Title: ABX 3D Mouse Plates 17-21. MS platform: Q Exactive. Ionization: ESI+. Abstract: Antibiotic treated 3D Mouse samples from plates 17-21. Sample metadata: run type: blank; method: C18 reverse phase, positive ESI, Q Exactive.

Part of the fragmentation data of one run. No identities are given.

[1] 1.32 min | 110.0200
69.934; 8
72.937; 12
77.999; 19
87.004; 100
88.005; 6
90.948; 6
96.009; 10

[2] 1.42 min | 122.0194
60.987; 4
62.929; 3
72.938; 10
78.997; 4
84.960; 5
90.948; 2
97.008; 20
99.003; 4
104.009; 4
122.019; 100

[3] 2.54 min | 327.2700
77.006; 33
81.070; 8
95.016; 100
113.027; 6
118.968; 7
235.896; 25
245.881; 7
262.896; 28
263.890; 48
327.273; 33

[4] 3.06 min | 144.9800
62.930; 20
103.956; 11
121.966; 100
144.983; 3

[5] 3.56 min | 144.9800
62.930; 22
103.956; 11
120.965; 4
121.966; 100

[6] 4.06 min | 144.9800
62.930; 19
103.956; 11
121.966; 100

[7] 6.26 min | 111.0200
69.934; 19
70.942; 31
70.958; 39
77.999; 15
87.004; 100
88.004; 54
88.953; 12
88.969; 14
89.002; 10
97.010; 24

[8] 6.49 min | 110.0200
68.963; 3
69.934; 15
72.938; 4
77.999; 18
87.004; 100
88.004; 7
96.009; 9
97.010; 4

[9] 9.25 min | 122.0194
72.937; 6
78.997; 5
80.945; 1
84.960; 8
90.948; 1
97.008; 22
99.003; 4
104.009; 3
116.966; 2
122.019; 100

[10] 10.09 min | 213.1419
88.076; 2
129.048; 33
131.027; 8
145.043; 35
147.022; 2
149.940; 2
179.100; 6
195.131; 25
197.110; 8
213.142; 100

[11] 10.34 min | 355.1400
72.938; 14
98.953; 5
113.964; 100
131.974; 38
284.108; 7
308.809; 10
331.824; 25
355.138; 74

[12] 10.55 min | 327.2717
77.005; 33
95.016; 100
118.968; 7
234.900; 11
235.896; 33
240.875; 9
245.880; 11
262.897; 8
263.891; 55
327.271; 23

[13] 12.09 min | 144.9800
62.930; 18
103.956; 10
121.966; 100
144.982; 3

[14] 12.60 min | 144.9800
62.930; 19
103.956; 11
121.966; 100
144.982; 3

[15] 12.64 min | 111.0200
57.927; 24
63.980; 26
66.918; 27
70.065; 100
88.005; 25

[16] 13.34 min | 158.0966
51.004; 5
90.977; 26
158.097; 100

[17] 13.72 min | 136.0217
93.070; 2
94.065; 4
95.060; 3
107.086; 4
109.076; 2
136.022; 100

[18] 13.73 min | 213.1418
73.935; 6
90.111; 6
129.048; 25
131.027; 7
145.043; 43
149.941; 13
179.101; 7
195.132; 14
197.110; 6
213.142; 100

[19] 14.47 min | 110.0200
69.934; 14
72.937; 4
77.999; 17
87.004; 100
88.004; 8
90.948; 3
96.009; 8
97.010; 4
